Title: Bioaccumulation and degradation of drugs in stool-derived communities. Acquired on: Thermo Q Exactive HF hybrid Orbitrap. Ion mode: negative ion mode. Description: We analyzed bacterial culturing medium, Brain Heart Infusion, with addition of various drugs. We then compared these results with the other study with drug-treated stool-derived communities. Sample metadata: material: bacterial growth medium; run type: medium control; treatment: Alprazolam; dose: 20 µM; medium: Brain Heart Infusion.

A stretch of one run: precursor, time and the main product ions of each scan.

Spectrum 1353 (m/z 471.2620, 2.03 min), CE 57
vs 50-100%: 471.2607
s 15-50%: 107.1424, 114.9166, 151.1431, 183.1491

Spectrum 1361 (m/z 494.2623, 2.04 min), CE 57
vs 50-100%: 494.2613
s 15-50%: 53.9334, 60.0560, 116.0712, 157.9401

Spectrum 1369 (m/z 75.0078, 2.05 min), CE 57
vs 50-100%: 75.0079
m 4-15%: 56.2525, 59.5240, 61.8750

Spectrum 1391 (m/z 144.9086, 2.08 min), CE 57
vs 50-100%: 80.9643
m 4-15%: 54.7982, 126.0033

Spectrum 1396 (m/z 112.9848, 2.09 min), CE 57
vs 50-100%: 68.9948
w 0-4%: 112.9849

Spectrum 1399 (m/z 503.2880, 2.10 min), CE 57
vs 50-100%: 503.2877
m 4-15%: 55.9639, 103.0674, 167.0815, 183.1502

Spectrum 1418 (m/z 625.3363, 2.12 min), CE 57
vs 50-100%: 625.3332
s 15-50%: 151.8635, 157.0189, 483.2551

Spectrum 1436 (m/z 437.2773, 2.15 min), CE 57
vs 50-100%: 437.2745
s 15-50%: 83.9349, 114.0552, 373.4558, 393.0475

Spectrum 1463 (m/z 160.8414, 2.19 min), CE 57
vs 50-100%: 160.8416
w 0-4%: 160.7994, 160.8168, 160.8733

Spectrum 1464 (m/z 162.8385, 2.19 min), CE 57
vs 50-100%: 162.8385
w 0-4%: 162.8071, 162.8133, 162.8737

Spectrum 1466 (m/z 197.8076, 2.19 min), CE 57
vs 50-100%: 162.8385, 197.8076
s 15-50%: 160.8415
w 0-4%: 162.8062

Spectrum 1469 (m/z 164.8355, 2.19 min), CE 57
vs 50-100%: 164.8356
w 0-4%: 164.8024, 164.8795

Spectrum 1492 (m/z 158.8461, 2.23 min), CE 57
vs 50-100%: 158.8461
w 0-4%: 56.6217, 66.5252, 78.7321, 81.8711, 106.6586, 118.4629

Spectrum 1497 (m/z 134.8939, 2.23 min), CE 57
vs 50-100%: 134.8940
s 15-50%: 99.9249

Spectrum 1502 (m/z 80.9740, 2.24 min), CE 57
vs 50-100%: 53.5316, 68.7704

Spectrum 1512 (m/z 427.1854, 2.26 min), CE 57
vs 50-100%: 193.9637, 224.2469, 283.1503, 424.7489

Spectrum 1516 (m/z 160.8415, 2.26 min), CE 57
vs 50-100%: 160.8415
w 0-4%: 160.7990, 160.8743

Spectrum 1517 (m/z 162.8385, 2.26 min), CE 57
vs 50-100%: 162.8385
w 0-4%: 76.8906, 84.8763, 111.9809

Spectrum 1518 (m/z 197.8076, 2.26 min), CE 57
vs 50-100%: 162.8385, 197.8077
s 15-50%: 160.8415

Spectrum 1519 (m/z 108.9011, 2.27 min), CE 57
vs 50-100%: 108.9011
m 4-15%: 58.5543, 60.3089, 78.0923

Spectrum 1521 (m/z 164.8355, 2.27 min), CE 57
vs 50-100%: 164.8357
w 0-4%: 135.0972

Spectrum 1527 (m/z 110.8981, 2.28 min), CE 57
vs 50-100%: 110.8983
s 15-50%: 50.5550, 73.7679, 81.9516, 93.2675

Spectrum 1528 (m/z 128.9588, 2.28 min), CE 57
vs 50-100%: 57.4450, 63.9400, 72.9457, 79.1913, 89.7490

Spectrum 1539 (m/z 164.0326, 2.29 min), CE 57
vs 50-100%: 147.0445
s 15-50%: 72.0082
w 0-4%: 91.0546, 147.0141

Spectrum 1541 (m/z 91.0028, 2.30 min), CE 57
vs 50-100%: 74.1626, 80.0475

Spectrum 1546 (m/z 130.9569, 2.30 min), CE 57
vs 50-100%: 52.4039, 58.6605, 61.3943, 68.7096, 69.1644, 72.1870, 75.8183, 102.4456

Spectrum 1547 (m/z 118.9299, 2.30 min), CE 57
vs 50-100%: 65.9803, 84.0070, 114.8980

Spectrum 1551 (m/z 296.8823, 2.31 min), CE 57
vs 50-100%: 128.9587
m 4-15%: 53.4878, 63.7330, 72.4045, 77.8776, 121.4572, 225.5316

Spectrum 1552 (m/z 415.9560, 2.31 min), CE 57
vs 50-100%: 164.0706
s 15-50%: 86.8375, 118.3002, 140.0341, 244.6483, 248.0322

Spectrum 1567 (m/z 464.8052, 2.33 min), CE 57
vs 50-100%: 81.6410, 97.2219, 109.1785, 206.2399

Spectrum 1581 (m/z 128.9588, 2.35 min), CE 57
vs 50-100%: 65.5008, 65.5812, 88.6046, 99.4873

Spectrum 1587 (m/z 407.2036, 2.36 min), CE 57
vs 50-100%: 227.1399
m 4-15%: 147.8653, 183.1497, 231.9878

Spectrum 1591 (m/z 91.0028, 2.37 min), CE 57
vs 50-100%: 62.5382, 64.7374

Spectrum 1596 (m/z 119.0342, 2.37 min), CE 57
vs 50-100%: 73.0286, 119.0338
s 15-50%: 59.0128, 71.0127
m 4-15%: 87.0079

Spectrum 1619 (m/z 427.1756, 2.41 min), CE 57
vs 50-100%: 247.1124
s 15-50%: 52.0335, 74.9660, 216.8724

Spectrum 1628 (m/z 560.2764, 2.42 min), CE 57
vs 50-100%: 516.2477, 560.2753
s 15-50%: 227.1396, 431.5008

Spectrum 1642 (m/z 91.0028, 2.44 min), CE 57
vs 50-100%: 51.2387, 81.4203, 84.0064

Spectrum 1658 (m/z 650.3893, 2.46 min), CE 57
vs 50-100%: 650.3857
s 15-50%: 180.1135
m 4-15%: 113.0712, 167.0761, 221.1414

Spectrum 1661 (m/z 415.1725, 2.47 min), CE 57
vs 50-100%: 235.1085
s 15-50%: 62.1793, 62.4762, 89.9304, 126.2395, 258.3958, 286.4378

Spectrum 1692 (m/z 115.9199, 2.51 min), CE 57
vs 50-100%: 99.9249, 115.9199
w 0-4%: 63.9746

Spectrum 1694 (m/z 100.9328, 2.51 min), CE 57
vs 50-100%: 100.9326
s 15-50%: 62.6075

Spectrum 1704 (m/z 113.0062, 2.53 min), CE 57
vs 50-100%: 50.2538, 55.3412, 68.9951, 73.0605

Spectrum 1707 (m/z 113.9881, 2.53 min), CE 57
vs 50-100%: 53.1459, 60.5815, 72.4293

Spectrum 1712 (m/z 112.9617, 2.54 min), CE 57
vs 50-100%: 68.9947, 89.1273
s 15-50%: 52.5926, 67.4786, 68.5898

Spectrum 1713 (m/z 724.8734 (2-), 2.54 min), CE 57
vs 50-100%: 112.9850, 117.7278, 214.8931, 302.5630

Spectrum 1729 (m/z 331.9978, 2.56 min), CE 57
vs 50-100%: 128.0345, 196.0224
m 4-15%: 56.8935, 119.0749

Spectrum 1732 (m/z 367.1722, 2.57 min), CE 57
vs 50-100%: 187.1084
s 15-50%: 143.1188
m 4-15%: 57.6891, 72.6300, 75.5379, 77.7122, 79.7116, 92.0416, 204.4495

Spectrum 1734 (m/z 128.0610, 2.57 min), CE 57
vs 50-100%: 82.0289, 128.0573
s 15-50%: 78.0198

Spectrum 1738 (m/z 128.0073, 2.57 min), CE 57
vs 50-100%: 66.9095, 82.0287, 128.0104
s 15-50%: 108.1064

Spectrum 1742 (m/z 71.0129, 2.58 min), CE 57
vs 50-100%: 71.0128
s 15-50%: 52.5687, 59.9234, 62.2794

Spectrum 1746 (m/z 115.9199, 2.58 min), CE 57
vs 50-100%: 99.9249, 115.9199
w 0-4%: 58.7355, 76.2157, 96.7113, 107.5580

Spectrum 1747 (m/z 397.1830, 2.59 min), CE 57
vs 50-100%: 217.1189
s 15-50%: 116.0709, 173.0928, 207.7796

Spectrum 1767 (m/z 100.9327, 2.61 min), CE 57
vs 50-100%: 99.9249
m 4-15%: 100.9329
w 0-4%: 100.9257, 101.0229

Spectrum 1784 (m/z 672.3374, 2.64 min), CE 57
vs 50-100%: 672.3430
s 15-50%: 180.1133
m 4-15%: 66.9063, 147.1643, 334.0132

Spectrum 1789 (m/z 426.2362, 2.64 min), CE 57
vs 50-100%: 426.2358
s 15-50%: 180.1137
m 4-15%: 82.0742, 113.0711, 127.0506, 217.8967

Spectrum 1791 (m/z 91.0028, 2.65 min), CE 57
vs 50-100%: 58.5191, 77.2654, 79.3785, 79.6475, 79.9039

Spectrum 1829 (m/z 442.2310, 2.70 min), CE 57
vs 50-100%: 442.2303
s 15-50%: 113.0712, 127.0508, 180.1144
m 4-15%: 95.9643, 198.1245, 237.8013

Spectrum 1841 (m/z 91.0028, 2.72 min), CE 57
vs 50-100%: 57.0514, 60.9659, 76.9816

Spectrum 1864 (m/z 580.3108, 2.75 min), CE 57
vs 50-100%: 580.3110
m 4-15%: 57.0490, 248.9197, 391.7985, 417.7226, 496.8438

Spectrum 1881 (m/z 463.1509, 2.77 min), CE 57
vs 50-100%: 463.1510
s 15-50%: 50.9402, 127.0504, 128.0348, 132.0294, 347.1402

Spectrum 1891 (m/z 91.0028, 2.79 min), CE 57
vs 50-100%: 63.9131, 64.9482, 67.0215, 85.1001

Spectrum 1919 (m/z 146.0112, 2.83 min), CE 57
vs 50-100%: 102.0552
s 15-50%: 128.0344
w 0-4%: 102.0347

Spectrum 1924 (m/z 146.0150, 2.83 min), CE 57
vs 50-100%: 102.0552
s 15-50%: 128.0346
w 0-4%: 61.6714, 83.3639, 142.8104

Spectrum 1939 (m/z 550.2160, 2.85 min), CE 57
vs 50-100%: 61.1708, 76.3589, 211.6372, 550.2110

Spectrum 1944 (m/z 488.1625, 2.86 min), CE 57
vs 50-100%: 146.0451
s 15-50%: 102.0553, 128.0336
m 4-15%: 300.8981

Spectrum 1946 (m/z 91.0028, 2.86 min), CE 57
vs 50-100%: 56.9347, 58.0777, 61.0239, 73.9552, 77.0808, 77.8788, 89.0474

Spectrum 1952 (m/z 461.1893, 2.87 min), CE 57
vs 50-100%: 443.1755, 461.1887
s 15-50%: 152.0708, 359.2521, 459.4524

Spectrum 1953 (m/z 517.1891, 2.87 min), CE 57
vs 50-100%: 175.0717
s 15-50%: 121.1626, 201.0949, 238.0951, 241.2616, 433.9652

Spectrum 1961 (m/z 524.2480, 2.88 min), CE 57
vs 50-100%: 193.1447, 245.7825, 303.1492, 524.2496

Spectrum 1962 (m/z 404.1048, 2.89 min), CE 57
vs 50-100%: 61.9874
m 4-15%: 52.6304, 56.1818, 67.3306, 83.6357, 156.9117, 333.2928

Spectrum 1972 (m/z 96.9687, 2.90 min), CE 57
vs 50-100%: 78.9581
m 4-15%: 96.9687

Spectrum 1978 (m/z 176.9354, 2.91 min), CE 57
vs 50-100%: 78.9581
s 15-50%: 158.9247, 176.9354

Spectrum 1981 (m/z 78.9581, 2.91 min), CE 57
vs 50-100%: 78.9581
w 0-4%: 62.9632

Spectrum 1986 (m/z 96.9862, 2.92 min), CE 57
vs 50-100%: 78.9582

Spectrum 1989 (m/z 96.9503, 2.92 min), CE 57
vs 50-100%: 78.9581

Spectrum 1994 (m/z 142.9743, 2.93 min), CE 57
vs 50-100%: 54.0867, 69.7958, 113.0365

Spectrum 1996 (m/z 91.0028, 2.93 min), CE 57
vs 50-100%: 56.6427, 69.4758, 71.5008, 77.7642, 84.0113

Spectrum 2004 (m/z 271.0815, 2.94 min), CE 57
vs 50-100%: 78.9581, 96.9687

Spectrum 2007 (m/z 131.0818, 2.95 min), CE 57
vs 50-100%: 131.0818
w 0-4%: 68.9101

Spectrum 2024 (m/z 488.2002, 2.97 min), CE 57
vs 50-100%: 488.1996
s 15-50%: 167.0816, 309.0545, 470.1920
m 4-15%: 113.1035, 171.0769

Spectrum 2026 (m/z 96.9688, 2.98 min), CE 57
vs 50-100%: 78.9582
m 4-15%: 96.9688

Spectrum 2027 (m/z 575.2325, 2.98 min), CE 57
vs 50-100%: 575.2308
s 15-50%: 104.9353, 161.0944, 226.0775, 248.9564

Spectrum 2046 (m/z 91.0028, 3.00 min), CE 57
vs 50-100%: 82.0946

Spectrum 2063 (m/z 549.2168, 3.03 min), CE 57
vs 50-100%: 549.2134
s 15-50%: 187.8213, 198.9382, 270.8517, 361.4467, 377.6898

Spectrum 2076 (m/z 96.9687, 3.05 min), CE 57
vs 50-100%: 78.9582
m 4-15%: 96.9688

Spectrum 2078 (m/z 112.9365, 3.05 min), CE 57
vs 50-100%: 112.9364
s 15-50%: 68.9949, 79.9565
w 0-4%: 63.9613

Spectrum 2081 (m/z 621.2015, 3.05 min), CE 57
vs 50-100%: 58.5718, 64.8646, 75.8568, 135.7659, 304.5103

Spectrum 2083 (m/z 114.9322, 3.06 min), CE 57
vs 50-100%: 114.9323
s 15-50%: 79.9563, 81.9524
w 0-4%: 79.9516, 81.9604

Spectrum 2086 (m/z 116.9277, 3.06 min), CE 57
vs 50-100%: 99.9249, 116.9279
m 4-15%: 54.9617, 73.0285

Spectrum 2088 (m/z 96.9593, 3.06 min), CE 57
vs 50-100%: 96.9593
s 15-50%: 79.9565
m 4-15%: 78.9582

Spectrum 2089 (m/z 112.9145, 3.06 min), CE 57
vs 50-100%: 79.9565
s 15-50%: 68.9949
m 4-15%: 63.9613

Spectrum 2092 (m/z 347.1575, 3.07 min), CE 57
vs 50-100%: 64.0471, 71.9757, 109.0158, 225.0894, 310.6620, 316.8062, 329.1444

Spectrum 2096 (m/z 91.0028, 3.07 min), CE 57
vs 50-100%: 50.1903, 51.9694, 53.5439, 54.6224, 56.2435, 74.2834, 75.5477

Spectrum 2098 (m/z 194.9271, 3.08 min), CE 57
vs 50-100%: 96.9592
m 4-15%: 79.9565

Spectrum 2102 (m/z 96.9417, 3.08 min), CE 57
vs 50-100%: 79.9565
m 4-15%: 78.9581

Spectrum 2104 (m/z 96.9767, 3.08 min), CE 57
vs 50-100%: 79.9565
m 4-15%: 78.9581

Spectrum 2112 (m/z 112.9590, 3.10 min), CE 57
vs 50-100%: 68.9948, 79.9564
w 0-4%: 63.9613

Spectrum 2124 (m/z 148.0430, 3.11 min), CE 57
vs 50-100%: 61.4435, 73.7252, 98.1540, 124.7232

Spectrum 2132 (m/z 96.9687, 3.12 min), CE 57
vs 50-100%: 78.9582
s 15-50%: 79.9565

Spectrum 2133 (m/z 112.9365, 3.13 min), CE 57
vs 50-100%: 68.9948
s 15-50%: 112.9364
m 4-15%: 79.9563
